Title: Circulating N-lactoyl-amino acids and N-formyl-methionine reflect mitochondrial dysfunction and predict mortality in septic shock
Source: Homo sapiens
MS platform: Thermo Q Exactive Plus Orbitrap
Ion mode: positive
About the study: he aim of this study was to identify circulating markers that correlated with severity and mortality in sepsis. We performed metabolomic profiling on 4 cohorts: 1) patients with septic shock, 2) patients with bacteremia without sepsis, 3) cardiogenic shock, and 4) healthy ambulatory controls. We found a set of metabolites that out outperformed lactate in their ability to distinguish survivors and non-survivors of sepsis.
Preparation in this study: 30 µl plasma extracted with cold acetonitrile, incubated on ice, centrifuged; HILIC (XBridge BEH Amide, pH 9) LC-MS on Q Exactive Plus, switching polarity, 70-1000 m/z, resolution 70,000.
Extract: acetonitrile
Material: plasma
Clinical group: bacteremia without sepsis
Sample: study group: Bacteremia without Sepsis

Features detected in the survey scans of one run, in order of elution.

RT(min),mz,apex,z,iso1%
3.80,85.028,3.3e5,-,-
3.80,231.103,3.0e5,-,-
3.80,252.125,3.0e5,-,-
3.80,254.220,3.0e5,-,-
3.80,167.027,2.8e5,-,-
3.80,388.124,2.6e5,-,-
3.80,426.042,2.4e5,-,-
3.80,283.154,2.2e5,-,-
3.80,616.405,2.2e5,-,-
3.80,201.087,2.2e5,-,-
3.80,393.223,2.1e5,-,-
3.80,371.097,2.0e5,-,-
3.80,95.085,2.0e5,-,-
3.80,269.149,2.0e5,-,-
3.80,454.316,2.0e5,-,-
3.80,141.018,1.8e5,-,-
3.80,504.271,1.7e5,-,-
3.80,93.070,1.7e5,-,-
3.80,524.369,1.5e5,-,-
3.80,153.029,1.5e5,-,-
3.80,125.023,1.4e5,-,-
3.80,137.132,1.3e5,-,-
3.80,269.059,1.3e5,-,-
3.80,145.101,1.3e5,-,-
3.80,275.105,1.2e5,-,-
3.80,256.224,1.2e5,-,-
3.80,479.229,1.2e5,-,-
3.80,374.180,1.2e5,-,-
3.80,263.036,1.1e5,-,-
3.80,174.112,9.6e4,-,-
3.80,185.056,9.2e4,-,-
3.80,251.128,8.7e4,-,-
3.80,328.212,8.2e4,-,-
3.80,100.039,7.6e4,-,-
3.82,270.135,1.3e6,-,-
3.82,186.112,1.3e6,1,9
3.82,120.044,7.3e5,-,-
3.82,395.095,7.2e5,-,-
3.82,151.075,7.1e5,-,-
3.82,299.139,7.0e5,1,19
